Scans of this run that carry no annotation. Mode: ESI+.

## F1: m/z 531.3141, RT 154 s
295.170/0.25
296.174/0.17
297.176/0.16
298.177/0.10
335.161/0.60
336.164/0.12
395.182/1.00
396.186/0.25

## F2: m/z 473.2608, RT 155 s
83.049/0.03
267.174/0.11
277.159/0.07
295.170/1.00
296.173/0.27
313.180/0.05
355.190/0.08

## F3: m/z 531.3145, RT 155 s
295.169/0.29
296.172/0.17
297.175/0.12
298.178/0.10
335.162/0.55
336.165/0.17
355.194/0.05
395.181/1.00
396.185/0.23
397.189/0.05

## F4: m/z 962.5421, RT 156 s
295.170/1.00
296.172/0.22
313.179/0.05
355.190/0.51
356.193/0.11
395.221/0.08
455.242/0.18
456.245/0.05
473.251/0.11
531.233/0.06

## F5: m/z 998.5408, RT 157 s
295.170/1.00
296.173/0.22
313.179/0.04
355.190/0.38
356.193/0.09
395.221/0.04
455.241/0.07
473.251/0.04

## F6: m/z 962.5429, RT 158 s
295.170/1.00
296.173/0.22
313.178/0.05
355.190/0.47
356.192/0.11
395.220/0.08
455.241/0.18
456.244/0.05
473.252/0.10
531.234/0.04

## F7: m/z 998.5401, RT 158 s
295.170/1.00
296.173/0.21
313.178/0.04
355.190/0.41
356.194/0.10
395.220/0.04
455.242/0.07
473.250/0.03

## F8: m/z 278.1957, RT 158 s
91.054/0.18
105.070/0.33
117.069/0.35
129.069/0.07
149.025/0.06
155.086/0.11
191.084/0.15
218.112/0.10
233.132/1.00
234.142/0.15

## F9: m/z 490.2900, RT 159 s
267.175/0.06
277.159/0.04
295.173/1.00
296.174/0.30
297.177/0.03
313.180/0.04
355.192/0.27
356.194/0.06
395.221/0.04

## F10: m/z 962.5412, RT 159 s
295.170/1.00
296.173/0.19
313.180/0.04
355.191/0.37
356.193/0.09
395.221/0.07
455.242/0.14
456.245/0.04
473.253/0.08

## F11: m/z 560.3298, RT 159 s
88.075/0.97
89.078/0.07
267.177/0.04
277.159/0.05
295.169/1.00
296.172/0.21
297.180/0.04
313.182/0.06
355.189/0.15
356.193/0.03

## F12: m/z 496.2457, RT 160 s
296.175/0.08
297.176/0.08
298.180/0.09
299.182/0.05
335.161/0.99
336.164/0.19
395.181/1.00
395.240/0.05
396.186/0.26

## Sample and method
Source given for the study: eudicotyledons
Mass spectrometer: Maxis II q-TOF
Preparation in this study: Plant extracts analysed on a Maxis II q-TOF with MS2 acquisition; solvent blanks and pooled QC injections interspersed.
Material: stem
Study: Various plant parts
Keywords: Euphorbia, LC-MS
Accession: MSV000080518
